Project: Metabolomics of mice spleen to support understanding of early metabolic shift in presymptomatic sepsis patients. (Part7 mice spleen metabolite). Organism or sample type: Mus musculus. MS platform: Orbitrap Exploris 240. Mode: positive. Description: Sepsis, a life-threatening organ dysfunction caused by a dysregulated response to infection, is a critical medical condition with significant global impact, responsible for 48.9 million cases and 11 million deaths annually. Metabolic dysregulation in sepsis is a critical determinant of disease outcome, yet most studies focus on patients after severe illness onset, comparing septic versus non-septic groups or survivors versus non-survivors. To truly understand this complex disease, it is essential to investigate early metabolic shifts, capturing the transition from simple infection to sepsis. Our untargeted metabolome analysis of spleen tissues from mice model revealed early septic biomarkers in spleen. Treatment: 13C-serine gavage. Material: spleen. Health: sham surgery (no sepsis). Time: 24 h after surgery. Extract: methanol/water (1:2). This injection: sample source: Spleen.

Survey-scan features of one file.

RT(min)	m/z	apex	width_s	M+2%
6.70	255.111	5.6e5	2	-
6.70	160.076	4.9e5	3	-
6.70	224.084	4.9e5	3	-
6.70	821.431	2.2e5	3	-
6.70	199.126	1.9e5	17	-
6.70	474.273	1.8e5	3	-
6.71	332.218	1.3e6	3	-
6.71	749.410	1.1e6	3	-
6.71	749.160	1.1e6	3	-
6.71	583.311	8.8e5	3	-
6.71	748.909	7.3e5	3	-
6.71	591.813	6.7e5	3	-
6.71	336.138	5.1e5	3	-
6.71	592.064	4.6e5	3	-
6.71	267.180	4.0e5	3	-
6.71	708.335	4.0e5	3	-
6.71	480.251	3.5e5	3	-
6.71	354.200	3.3e5	3	-
6.71	366.202	2.7e5	3	-
6.71	165.091	2.0e5	3	-
6.71	483.647	1.9e5	8	-
6.71	555.313	1.8e5	3	-
6.71	554.811	1.5e5	3	-
6.71	588.054	1.5e5	3	-
6.71	201.123	1.4e5	4	-
6.72	799.675	1.5e6	3	-
6.72	257.150	1.2e6	3	-
6.72	799.928	1.1e6	3	-
6.72	275.160	9.8e5	3	-
6.72	799.424	6.5e5	3	-
6.72	527.314	5.4e5	2	-
6.72	419.209	3.2e5	3	-
6.72	412.210	2.8e5	3	-
6.72	73.065	2.7e5	6	-
6.72	635.990	2.7e5	2	-
6.72	639.942	2.3e5	5	-
6.72	640.142	2.2e5	5	-
6.72	664.105	2.2e5	3	-
6.72	601.353	1.4e5	3	-
6.73	817.434	1.6e6	3	-
6.73	269.147	1.4e6	3	-
6.73	654.348	8.2e5	3	-
6.73	817.183	8.2e5	3	-
6.73	378.202	8.0e5	3	-
6.73	582.786	7.7e5	3	-
6.73	237.123	7.7e5	3	-
6.73	275.113	7.6e5	6	-
6.73	654.149	6.3e5	3	-
6.73	259.105	5.1e5	3	-
6.73	654.550	5.1e5	3	-
6.73	653.947	4.3e5	3	-
6.73	654.751	3.6e5	3	-
6.73	784.076	3.2e5	4	-
6.73	578.338	2.4e5	3	-
6.73	588.811	1.8e5	3	-
6.73	723.409	1.6e5	3	-
6.74	407.265	1.2e6	3	-
6.74	649.380	5.9e5	3	-
6.74	318.181	5.4e5	3	-
6.74	186.149	5.0e5	3	-
6.74	357.214	3.8e5	3	-
6.74	306.191	3.5e5	3	-
6.74	400.184	3.4e5	3	-
6.74	588.559	2.7e5	4	-
6.74	713.421	2.5e5	3	-
6.75	547.268	1.6e6	3	-
6.75	261.144	1.6e6	3	-
6.75	490.246	8.4e5	3	-
6.75	492.318	6.7e5	3	-
6.75	340.260	6.1e5	3	-
6.75	243.170	6.1e5	3	-
6.75	206.154	4.2e5	3	-
6.75	781.421	3.6e5	3	-
6.75	123.117	3.0e5	3	-
6.75	654.836	2.8e5	4	-
6.75	209.115	1.9e5	3	-
6.75	781.923	1.5e5	3	-
6.75	169.122	1.4e5	4	-
6.76	251.139	1.4e6	3	-
6.76	482.937	6.6e5	3	-
6.76	273.121	5.2e5	3	-
6.76	723.902	3.8e5	3	-
6.76	331.650	2.5e5	3	-
6.76	873.143	2.3e5	3	-
6.76	781.169	2.1e5	3	-
6.76	849.704	2.1e5	3	-
6.76	460.275	1.9e5	4	-
6.77	401.276	1.4e6	4	-
6.77	315.105	5.3e5	6	-
6.77	319.106	5.1e5	4	-
6.77	657.675	4.8e5	3	-
6.77	180.102	4.8e5	3	-
6.77	580.825	4.7e5	3	-
6.77	193.143	4.4e5	6	-
6.77	233.102	4.0e5	5	-
6.77	633.335	3.8e5	3	-
6.77	310.150	3.6e5	5	-
6.77	403.940	3.2e5	3	-
6.77	528.790	3.1e5	3	-
6.77	803.429	2.9e5	3	-
6.77	803.178	2.9e5	5	-
6.77	490.290	2.8e5	3	-
6.77	293.123	2.1e5	4	-
6.77	362.209	1.6e5	5	-
6.79	564.359	1.7e6	3	-
6.79	605.406	1.1e6	3	-
6.79	813.201	5.4e5	3	-
6.79	812.950	4.9e5	3	-
6.79	444.277	4.5e5	3	-
6.79	355.138	4.3e5	3	-
6.79	650.963	3.0e5	3	-
6.79	650.359	2.8e5	3	-
6.79	489.790	2.6e5	3	-
6.79	117.091	2.1e5	9	-
6.80	557.946	7.0e5	3	-
6.80	527.753	6.2e5	3	-
6.80	650.561	4.8e5	3	-
6.80	650.762	4.6e5	3	-
6.80	347.171	3.5e5	3	-
6.80	812.700	3.3e5	3	-
6.80	423.258	3.2e5	4	-
6.80	215.125	2.6e5	6	-
6.80	836.416	2.4e5	3	-
6.80	595.849	1.9e5	3	-
6.80	414.740	1.8e5	3	-
6.80	651.163	1.7e5	3	-
6.81	277.156	1.3e6	3	-
6.81	387.297	5.5e5	3	-
6.81	394.234	2.7e5	3	-
6.81	88.022	1.9e5	5	-
6.81	872.079	1.8e5	3	-
6.81	763.196	1.7e5	3	-
6.81	799.190	1.6e5	3	-
6.81	328.233	1.5e5	5	-
6.81	311.206	1.4e5	3	-
6.81	798.941	1.4e5	3	-
6.82	415.303	1.4e6	3	-
6.82	679.875	1.0e6	3	-
6.82	352.221	5.7e5	3	-
6.82	712.717	4.3e5	3	-
6.82	817.471	4.0e5	3	-
6.82	817.185	3.6e5	3	-
6.82	795.917	3.6e5	3	-
6.82	213.160	3.0e5	3	-
6.82	817.613	2.8e5	3	-
6.82	817.040	2.3e5	3	-
6.82	127.075	1.3e5	12	-
6.83	608.385	1.4e6	3	-
6.83	271.108	7.3e5	3	-
6.83	612.414	4.4e5	3	-
6.83	817.328	4.4e5	3	-
6.83	953.213	3.3e5	3	-
6.83	824.472	2.4e5	2	-
6.83	973.557	2.3e5	3	-
6.83	892.225	1.7e5	3	-
6.83	433.246	1.6e5	3	-
6.83	372.189	1.4e5	3	-
6.84	557.334	1.7e6	2	-
6.84	905.510	1.3e6	3	-
6.84	605.320	1.0e6	3	-
6.84	188.128	8.3e5	3	-
6.84	769.627	6.7e5	3	-
6.84	604.920	6.6e5	3	-
6.84	893.461	5.9e5	3	-
6.84	761.392	5.9e5	3	-
6.84	487.195	5.7e5	3	-
6.84	316.223	5.4e5	3	-
6.84	611.336	5.0e5	3	-
6.84	652.732	5.0e5	3	-
6.84	762.144	3.9e5	3	-
6.84	769.375	3.9e5	3	-
6.84	84.045	3.9e5	3	-
6.84	152.107	3.7e5	3	-
6.84	504.302	3.6e5	3	-
6.84	621.982	3.3e5	3	-
6.84	379.095	3.1e5	3	-
6.84	153.091	3.1e5	5	-
6.84	893.960	3.0e5	3	-
6.84	202.144	2.8e5	5	-
6.84	770.125	2.7e5	3	-
6.84	125.096	2.5e5	5	-
6.84	653.068	2.5e5	3	-
6.84	107.085	2.5e5	11	-
6.84	142.123	2.3e5	3	-
6.84	831.453	2.3e5	4	-
6.84	350.207	1.9e5	4	-
6.84	892.081	1.9e5	3	-
6.84	359.229	1.6e5	5	-
6.84	135.080	1.4e5	3	-
6.85	761.643	9.7e5	3	-
6.85	605.120	9.1e5	3	-
6.85	605.521	5.9e5	3	-
6.85	772.383	4.7e5	3	-
6.85	707.422	4.1e5	4	-
6.85	515.258	4.0e5	3	-
6.85	232.154	3.8e5	2	-
6.85	120.081	3.4e5	3	-
6.85	605.720	3.2e5	3	-
6.85	317.126	3.2e5	3	-
6.85	214.144	2.3e5	3	-
6.85	850.447	1.7e5	3	-
6.85	567.900	1.5e5	3	-
6.86	675.328	1.5e6	3	-
6.86	709.623	1.3e6	3	-
6.86	709.373	7.9e5	3	-
6.86	816.453	7.1e5	3	-
6.86	653.365	7.0e5	3	-
6.86	653.565	6.2e5	3	-
6.86	500.356	4.5e5	3	-
6.86	816.204	4.4e5	3	-
6.86	653.164	4.0e5	3	-
6.86	653.765	3.9e5	3	-
6.86	699.782	3.7e5	3	-
6.86	757.881	3.2e5	3	-
6.86	945.827	2.6e5	3	-
6.86	653.966	2.6e5	3	-
6.87	226.141	1.2e6	4	-
6.87	155.107	1.1e6	4	-
6.87	652.412	8.6e5	2	-
6.87	194.115	7.9e5	3	-
6.87	892.963	7.6e5	5	-
6.87	892.716	6.8e5	3	-
6.87	173.117	5.7e5	4	-
6.87	342.239	5.0e5	3	-
6.87	874.225	4.8e5	3	-
6.87	711.355	4.4e5	2	-
6.87	326.709	3.9e5	3	-
6.87	109.101	3.9e5	5	-
6.87	699.581	3.9e5	3	-
6.87	600.348	3.4e5	3	-
6.87	874.476	3.3e5	3	-
6.87	872.205	2.8e5	3	-
6.87	364.224	2.6e5	3	-
6.87	588.333	2.6e5	3	-
6.87	874.726	2.5e5	3	-
6.87	734.406	1.6e5	3	-
6.87	187.133	1.3e5	3	-
6.89	619.528	8.4e5	3	-
6.89	619.326	7.7e5	3	-
6.89	316.166	7.1e5	3	-
6.89	872.456	6.1e5	3	-
6.89	846.460	4.6e5	3	-
6.89	619.127	4.4e5	3	-
6.89	892.465	3.8e5	3	-
6.89	655.878	3.6e5	3	-
6.89	786.852	2.9e5	3	-
6.89	787.254	2.3e5	3	-
6.89	779.652	1.9e5	3	-
6.89	819.327	1.6e5	4	-
6.89	372.259	1.5e5	3	-
6.90	675.833	1.2e6	5	-
6.90	564.642	7.5e5	3	-
6.90	389.218	3.8e5	3	-
6.90	95.085	3.8e5	8	-
6.90	241.068	3.6e5	3	-
6.90	662.346	3.2e5	3	-
6.90	727.382	3.0e5	3	-
6.90	727.633	3.0e5	3	-
6.90	691.400	2.7e5	3	-
6.90	702.696	2.5e5	6	-
6.90	665.330	1.5e5	3	-
6.90	751.067	1.5e5	5	-
6.91	200.128	1.6e6	3	-
6.91	564.282	1.4e6	3	-
6.91	472.788	5.6e5	3	-
6.91	140.107	4.4e5	3	-
6.91	547.266	3.9e5	3	-
6.91	386.239	2.7e5	3	-
6.91	619.816	1.8e5	3	-
6.92	313.155	1.7e6	3	-
6.92	309.181	1.2e6	3	-
6.92	842.198	8.9e5	3	-
6.92	696.437	6.5e5	3	-
6.92	841.950	5.9e5	3	-
6.92	357.236	5.1e5	3	-
6.92	348.723	5.0e5	3	-
6.92	331.163	3.9e5	3	-
6.92	173.081	3.1e5	3	-
6.92	599.018	2.4e5	3	-
6.92	548.327	2.2e5	5	-
6.92	876.212	2.2e5	3	-
6.93	608.681	1.7e6	3	-
6.93	283.142	1.1e6	3	-
6.93	848.229	9.2e5	3	-
6.93	72.081	6.4e5	3	-
6.93	848.029	6.3e5	3	-
6.93	686.722	5.1e5	3	-
6.93	848.630	4.0e5	4	-
6.93	847.827	2.9e5	3	-
6.93	128.107	1.9e5	5	-
6.94	866.036	1.5e6	3	-
6.94	842.629	1.2e6	3	-
6.94	731.724	1.2e6	3	-
6.94	842.829	1.1e6	3	-
6.94	318.181	9.9e5	3	-
6.94	721.531	9.3e5	3	-
6.94	865.233	8.9e5	3	-
6.94	843.031	6.7e5	3	-
6.94	721.364	6.3e5	3	-
6.94	848.428	5.9e5	3	-
6.94	679.346	5.6e5	3	-
6.94	825.222	4.6e5	3	-
6.94	825.022	4.5e5	3	-
6.94	721.865	4.0e5	3	-
6.94	701.328	3.8e5	3	-
6.94	706.860	3.8e5	5	-
6.94	721.197	3.8e5	3	-
6.94	825.424	3.3e5	3	-
6.94	498.804	3.2e5	5	-
6.94	408.251	2.5e5	3	-
6.94	87.044	1.5e5	5	-
6.95	750.862	1.6e6	3	-
6.95	276.181	1.2e6	3	-
6.95	365.147	1.0e6	3	-
6.95	500.910	8.5e5	3	-
6.95	766.925	7.9e5	3	-
6.95	379.249	7.1e5	3	-
6.95	767.176	6.0e5	3	-
6.95	613.942	6.0e5	3	-
6.95	874.713	5.2e5	3	-
6.95	294.179	5.0e5	3	-
6.95	702.189	4.6e5	4	-
6.95	227.175	4.3e5	3	-
6.95	608.525	4.3e5	3	-
6.95	613.742	4.3e5	3	-
6.95	877.729	3.2e5	3	-
6.95	702.786	3.0e5	4	-
6.95	370.736	2.9e5	3	-
6.95	790.649	2.8e5	3	-
6.95	199.180	2.8e5	32	-
6.95	237.170	1.7e5	6	-
6.95	196.170	1.6e5	19	-
6.96	608.324	1.2e6	3	-
6.96	765.398	8.6e5	3	-
6.96	829.896	8.0e5	3	-
6.96	765.148	6.7e5	3	-
6.96	764.896	5.4e5	3	-
6.96	628.125	5.4e5	3	-
6.96	773.131	4.8e5	3	-
6.96	84.434	4.4e5	3	-
6.96	628.326	4.1e5	3	-
6.96	627.925	3.4e5	3	-
6.96	790.399	3.3e5	3	-
6.96	84.379	3.3e5	3	-
6.96	115.075	3.1e5	3	-
6.96	798.384	2.4e5	3	-
6.96	553.934	2.0e5	3	-
6.97	301.152	1.6e6	3	-
6.97	529.921	1.3e6	4	-
6.97	713.127	1.2e6	3	-
6.97	247.111	1.2e6	3	-
6.97	713.378	1.1e6	3	-
6.97	180.102	7.0e5	3	-
6.97	712.876	6.4e5	3	-
6.97	453.344	4.7e5	3	-
6.97	933.642	3.2e5	3	-
6.97	805.368	3.0e5	3	-
6.97	821.338	2.1e5	5	-
6.97	88.265	1.9e5	3	-
6.97	281.196	1.5e5	4	-
6.98	401.262	8.6e5	3	-
6.98	219.063	6.0e5	3	-
6.98	933.169	3.4e5	5	-
6.98	933.227	3.0e5	3	-
6.99	700.041	1.1e6	3	-
6.99	679.118	7.9e5	3	-
6.99	311.142	5.8e5	3	-
6.99	763.421	5.7e5	3	-
6.99	678.867	4.4e5	3	-
6.99	522.326	4.2e5	3	-
6.99	763.170	3.8e5	3	-
6.99	185.165	3.3e5	4	-
7.01	320.207	1.4e6	3	-
7.01	687.502	1.2e6	3	-
7.01	736.396	9.7e5	3	-
7.01	802.418	8.6e5	3	-
7.01	709.484	5.0e5	3	-
7.01	642.332	4.6e5	3	-
7.01	552.799	4.2e5	3	-
7.01	757.872	2.8e5	3	-
7.01	820.107	2.2e5	3	-
7.01	886.464	1.8e5	4	-
7.02	462.568	1.5e6	3	-
7.02	318.181	1.2e6	3	-
7.02	113.060	1.2e6	3	-
7.02	801.386	1.1e6	3	-
7.02	423.275	9.2e5	3	-
7.02	219.123	5.2e5	3	-
7.02	299.110	4.7e5	3	-
7.02	534.927	3.5e5	3	-
7.02	515.592	3.1e5	3	-
7.02	195.099	2.5e5	3	-
7.02	197.079	2.2e5	3	-
7.02	308.900	1.3e5	17	-
7.03	747.620	1.4e6	3	-
7.03	772.383	1.4e6	3	-
7.03	747.856	1.1e6	3	-
7.03	837.415	8.8e5	3	-
7.03	549.793	8.7e5	3	-
7.03	733.212	8.6e5	3	-
